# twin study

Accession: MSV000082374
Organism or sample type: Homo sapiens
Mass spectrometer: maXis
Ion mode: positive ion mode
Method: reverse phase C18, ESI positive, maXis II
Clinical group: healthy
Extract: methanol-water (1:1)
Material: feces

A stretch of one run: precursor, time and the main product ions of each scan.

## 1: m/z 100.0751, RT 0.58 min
100.0757|100

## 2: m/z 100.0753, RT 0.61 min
100.0754|100
100.0522|7

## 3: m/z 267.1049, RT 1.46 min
267.1044|100
162.1018|11
177.0659|10
166.0208|9
217.0037|9
247.0464|8
221.0456|8
185.0327|7
265.0980|7
223.0685|7
245.0519|7
210.0813|6
96.0436|5
203.0264|5
246.1405|5
153.0578|4

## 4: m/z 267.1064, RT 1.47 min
267.1070|100
236.2263|11
164.0416|10
165.0252|8
192.0191|7
123.0209|6
250.0687|6
97.1001|6
132.0996|6
237.9478|6
178.9171|5
207.0650|5
241.1123|5
244.9809|5
210.9696|5
257.2576|5
210.0800|5
261.0090|5
227.9415|4
231.1473|4
238.9371|4
225.1119|4
224.0431|4

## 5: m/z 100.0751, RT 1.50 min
100.0744|100
90.0231|17

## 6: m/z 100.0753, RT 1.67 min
100.0750|100
98.9744|13

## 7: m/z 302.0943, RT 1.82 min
302.0964|100
168.0483|56
136.0742|26
137.0812|16
108.0816|14
135.0533|11
154.0835|10
175.0252|7
130.0877|6
274.0851|6
224.0900|6
140.0148|5
269.1161|5
155.0853|5
138.0911|4
217.0425|4
227.0936|4
235.1055|4
271.1400|4
140.0504|4
168.1568|4
300.0791|3

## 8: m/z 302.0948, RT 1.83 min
302.0964|100
168.0465|64
269.1188|13
135.0560|12
136.0749|11
137.0814|9
136.0621|8
169.0462|8
109.0911|7
113.0590|6
154.0840|6
255.9919|5
268.0995|5
257.2633|4
199.1076|3
281.9999|3
248.0747|3
300.1082|3
183.0631|3
228.8884|3
188.0480|3
221.1136|3
257.1301|3

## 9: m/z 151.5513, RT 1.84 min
137.0835|100
109.0851|17
137.0153|10
122.0049|9
95.0490|8
139.0134|8
80.0574|7
97.0029|7
97.0270|7
134.0493|7
93.0330|6
108.0812|6
114.9694|6
108.0455|5

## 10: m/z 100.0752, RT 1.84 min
100.0758|100

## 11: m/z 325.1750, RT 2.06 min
325.1711|100
207.1138|31
285.2844|16
147.1148|16
207.0392|15
209.1167|12
137.0448|11
157.0806|11
189.0980|11
85.0980|10
183.0207|10
283.2650|9
319.1634|9
268.9390|9
168.0396|6

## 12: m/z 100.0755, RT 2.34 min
100.0740|100
88.0236|12
89.0261|11
96.5325|8

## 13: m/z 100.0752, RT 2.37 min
100.0757|100
85.5156|9
98.5089|9
97.0100|8

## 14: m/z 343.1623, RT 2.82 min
343.1635|100
165.1343|12
161.1060|11
119.0818|10
297.9919|10
175.1105|10
325.1209|9
109.0252|8
122.0594|8
270.0304|8
144.0781|8
164.0178|8
205.9925|8
105.0697|8
221.1171|8
285.0014|8
155.0847|7
169.0795|7
177.1066|7
152.1404|7
259.1378|7
330.1485|7
257.1365|6
294.1060|6
203.0596|6
323.2027|6
268.1052|6
171.1156|5
233.1762|5
251.0723|5

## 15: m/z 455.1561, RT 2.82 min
207.0918|100
223.0863|73
190.0637|41
178.0649|38
192.0779|38
407.1216|36
235.0936|35
196.0748|29
389.1209|26
251.0939|24
208.0712|23
206.0842|23
435.1263|19
107.0537|18
179.0674|17
391.1309|17
199.0710|17
221.0730|17
165.0704|16
208.0927|16
194.0740|14
239.0642|13
222.0766|12
180.0864|11
140.0630|11
453.2018|10
152.0688|10
205.0715|10
419.1378|10
193.0795|9
224.0929|9
377.1958|9
321.1985|9
409.1185|9
371.1412|9
379.1175|9

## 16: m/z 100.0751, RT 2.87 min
100.0735|100
97.5212|11

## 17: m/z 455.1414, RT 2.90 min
207.0915|100
235.0979|31
190.0641|24
180.0790|19
206.0816|15
205.0759|11
208.0940|10
178.0757|9
153.0702|7
236.0959|6
192.0677|6
152.0611|5
179.0797|5
191.0718|4
181.0836|4

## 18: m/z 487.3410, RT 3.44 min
487.3377|100
398.1551|52
370.1479|28
205.1704|22
213.0480|17
432.0729|17
143.0830|16
456.1015|15
162.0971|13
259.1660|13
173.1299|12
181.0981|12
190.0758|12
300.2177|12
146.0975|12
160.1128|12
243.1272|11
107.0858|11
108.0876|11
111.0776|11
139.1106|11
178.0889|11
229.1283|11
265.1333|11
313.2022|11
95.0839|10
217.0825|10
241.0682|10
252.1248|10
182.0889|10
303.1985|10
336.1935|10
211.1092|9
275.1988|9
468.2507|9
135.0726|9

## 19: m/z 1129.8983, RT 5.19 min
359.2941|100
360.2966|28
149.1321|12
753.5968|11
135.1145|11
163.1487|8
341.2826|8
249.1899|6
195.1389|6
735.5939|6
754.6191|6
235.1667|5
177.1636|5
169.1213|4
263.2052|4
151.1009|4
223.1709|4

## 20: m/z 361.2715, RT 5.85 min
361.2710|100
285.7281|6
317.9603|5
299.1337|5
267.1980|5
337.1920|5
341.3194|5
350.0868|5
275.1217|4
209.1221|4
358.2542|4
208.9654|4
359.2784|4
313.1777|4
124.0139|4
179.0687|4
358.7652|3
321.1559|3
328.2091|3
157.0770|3
203.1051|3
258.9307|3
276.9450|3
301.0595|3
337.3133|3
357.3326|3
109.0992|3
207.1040|3
301.1220|3
336.9448|3
350.7702|3
97.0640|3
295.1879|3
303.0921|3
305.8790|3
359.2463|3

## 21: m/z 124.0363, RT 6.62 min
124.0360|100
113.9682|20

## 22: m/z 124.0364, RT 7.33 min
124.0859|100
124.0377|38

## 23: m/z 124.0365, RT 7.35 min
124.0854|100
124.0371|24
123.0969|10
123.0834|8
123.1171|6
123.9440|6

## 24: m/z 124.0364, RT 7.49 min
99.0069|100
124.0335|51

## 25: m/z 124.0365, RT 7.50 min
124.0385|100
107.0563|49

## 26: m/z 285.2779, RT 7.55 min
285.2800|100
103.0748|14
195.1758|10
153.1287|7
165.0808|6
95.0872|5
192.8667|5
201.1637|5
229.2232|5
113.0974|5
123.1170|5
198.9793|5
207.2146|4
247.2430|4
186.0759|4
243.1343|4
269.1368|4
97.0658|4
265.2537|3
272.2589|3
227.2068|3
260.1437|3
115.0698|3

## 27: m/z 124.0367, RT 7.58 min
124.0373|100
106.0121|11
115.9603|7

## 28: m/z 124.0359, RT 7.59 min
124.0859|100
124.0381|46
123.0803|9
124.0585|7

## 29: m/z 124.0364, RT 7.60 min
124.0393|100
115.9595|54

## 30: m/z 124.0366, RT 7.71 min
124.0365|100
106.0166|21

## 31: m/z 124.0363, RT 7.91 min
124.0379|100
84.0640|30

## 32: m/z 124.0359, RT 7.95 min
124.0361|100
83.0554|30

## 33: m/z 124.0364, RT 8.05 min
124.0862|100
123.0900|12
124.0373|9
124.4869|3

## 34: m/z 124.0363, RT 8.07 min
124.0362|100
83.0592|9

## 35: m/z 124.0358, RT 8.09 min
124.0362|100
115.9632|8

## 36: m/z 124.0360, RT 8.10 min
124.0381|100
97.0087|26

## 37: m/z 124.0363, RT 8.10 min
124.0394|100
88.0101|61
82.0622|30

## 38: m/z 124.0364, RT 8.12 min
124.0383|100
115.9626|19
83.0611|14

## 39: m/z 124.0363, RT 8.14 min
124.0353|100
83.0603|71
108.0129|28

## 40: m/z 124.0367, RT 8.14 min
83.0601|100
124.0365|73
116.9739|26
84.0593|25
